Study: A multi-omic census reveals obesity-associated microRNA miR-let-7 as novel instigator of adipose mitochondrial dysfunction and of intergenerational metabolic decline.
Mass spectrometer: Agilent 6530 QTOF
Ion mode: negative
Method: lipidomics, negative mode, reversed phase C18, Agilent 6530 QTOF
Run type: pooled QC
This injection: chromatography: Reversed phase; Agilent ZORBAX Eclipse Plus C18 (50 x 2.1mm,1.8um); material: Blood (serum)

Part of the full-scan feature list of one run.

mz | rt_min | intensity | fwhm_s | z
520.910 | 0.30 | 1.1e4 | 28 | -
928.833 | 0.30 | 5.2e3 | 5 | -
792.858 | 0.31 | 8.8e3 | 10 | 1
656.884 | 0.31 | 7.7e3 | 28 | -
1064.806 | 0.31 | 3.5e3 | 8 | -
248.963 | 0.60 | 1.9e4 | 29 | -
958.971 | 0.63 | 3.6e3 | 29 | 1
226.980 | 0.64 | 1.4e4 | 26 | -
1033.988 | 0.67 | 1.3e6 | 29 | 1
955.970 | 0.67 | 4.6e4 | 28 | 1
233.031 | 0.67 | 7.5e3 | 30 | -
384.936 | 0.67 | 6.4e3 | 29 | -
1034.234 | 0.68 | 9.9e4 | 7 | -
957.968 | 0.72 | 1.6e4 | 28 | -
1647.983 | 0.73 | 9.5e3 | 29 | -
895.561 | 0.78 | 5.6e3 | 3 | 1
499.173 | 0.78 | 3.4e3 | 5 | 1
157.125 | 0.79 | 1.3e4 | 3 | 1
851.535 | 0.79 | 1.0e4 | 4 | 1
365.235 | 0.79 | 6.3e3 | 4 | 1
587.380 | 0.79 | 6.0e3 | 4 | 1
827.492 | 0.79 | 6.0e3 | 3 | 1
239.164 | 0.79 | 5.8e3 | 2 | -
156.996 | 0.79 | 5.4e3 | 6 | -
225.152 | 0.79 | 4.9e3 | 3 | -
631.406 | 0.79 | 4.6e3 | 3 | 1
293.180 | 0.79 | 1.1e4 | 5 | 1
321.210 | 0.79 | 7.2e3 | 4 | 1
271.230 | 0.79 | 7.2e3 | 4 | 1
295.229 | 0.79 | 3.4e3 | 6 | -
783.466 | 0.80 | 8.3e3 | 5 | 1
561.153 | 0.80 | 4.3e3 | 4 | 1
807.510 | 0.81 | 1.9e4 | 5 | 1
325.187 | 0.81 | 9.0e3 | 5 | -
584.325 | 0.81 | 8.6e3 | 12 | 1
277.183 | 0.81 | 4.9e3 | 4 | -
241.183 | 0.82 | 2.3e4 | 4 | 1
323.187 | 0.82 | 6.4e3 | 5 | 1
572.324 | 0.82 | 5.2e3 | 7 | 1
526.316 | 0.83 | 5.9e3 | 5 | 1
233.156 | 0.83 | 4.9e3 | 6 | -
625.165 | 0.83 | 4.4e3 | 5 | -
763.484 | 0.84 | 2.5e4 | 5 | 1
739.439 | 0.84 | 9.9e3 | 6 | 1
962.027 | 0.84 | 3.5e3 | 4 | -
1162.182 | 0.84 | 3.8e3 | 4 | -
695.413 | 0.85 | 9.3e3 | 7 | -
719.457 | 0.86 | 2.4e4 | 6 | 1
981.746 | 0.86 | 4.5e3 | 3 | -
963.007 | 0.86 | 3.8e3 | 5 | -
980.018 | 0.87 | 1.2e7 | 5 | 1
980.254 | 0.87 | 1.1e6 | 5 | 1
955.972 | 0.87 | 1.8e5 | 5 | 1
983.012 | 0.87 | 1.2e5 | 5 | 1
805.986 | 0.87 | 8.0e4 | 5 | 1
966.000 | 0.87 | 6.7e4 | 5 | 1
1062.018 | 0.87 | 1.8e4 | 6 | 1
981.626 | 0.87 | 1.6e4 | 4 | -
1010.026 | 0.87 | 1.4e4 | 5 | 1
1079.976 | 0.87 | 1.2e4 | 5 | 1
978.979 | 0.87 | 7.0e3 | 5 | -
1040.039 | 0.87 | 6.8e3 | 5 | 1
994.029 | 0.87 | 5.7e3 | 5 | -
697.413 | 0.87 | 4.3e3 | 7 | 1
1033.988 | 0.88 | 3.1e5 | 7 | 1
996.011 | 0.88 | 4.5e3 | 5 | -
696.416 | 0.88 | 4.4e3 | 7 | -
1024.040 | 0.88 | 3.7e3 | 5 | 1
600.334 | 0.89 | 4.3e3 | 8 | -
675.430 | 0.90 | 2.2e4 | 6 | 1
171.140 | 0.90 | 1.6e4 | 6 | 1
576.330 | 0.90 | 8.2e3 | 7 | 1
253.143 | 0.90 | 4.9e3 | 8 | -
651.387 | 0.91 | 9.5e3 | 6 | 1
174.004 | 0.92 | 4.0e3 | 12 | -
552.331 | 0.93 | 3.9e4 | 6 | 1
634.337 | 0.93 | 3.7e3 | 6 | 1
291.010 | 0.93 | 3.5e3 | 10 | -
143.993 | 0.94 | 8.0e3 | 11 | -
463.014 | 0.94 | 6.6e3 | 15 | 1
607.360 | 0.94 | 6.5e3 | 6 | 1
225.005 | 0.94 | 4.6e3 | 9 | -
225.062 | 0.94 | 4.3e3 | 5 | -
165.043 | 0.94 | 3.8e3 | 5 | -
61.991 | 0.94 | 3.7e3 | 15 | -
400.149 | 0.94 | 3.6e3 | 19 | -
375.182 | 0.94 | 3.5e3 | 21 | -
201.039 | 0.95 | 9.5e3 | 39 | -
339.202 | 0.95 | 7.5e3 | 6 | 1
243.198 | 0.95 | 3.7e3 | 6 | -
325.199 | 0.95 | 3.6e3 | 3 | -
194.991 | 0.96 | 2.1e4 | 16 | 1
631.401 | 0.96 | 1.9e4 | 7 | -
387.028 | 0.96 | 9.2e3 | 14 | 1
269.091 | 0.96 | 3.5e3 | 24 | -
529.330 | 0.97 | 5.0e3 | 6 | 1
554.320 | 0.98 | 4.7e3 | 4 | -
742.356 | 0.98 | 3.7e3 | 12 | 1
171.030 | 0.98 | 4.1e4 | 19 | 1
505.265 | 0.98 | 4.6e3 | 6 | 1
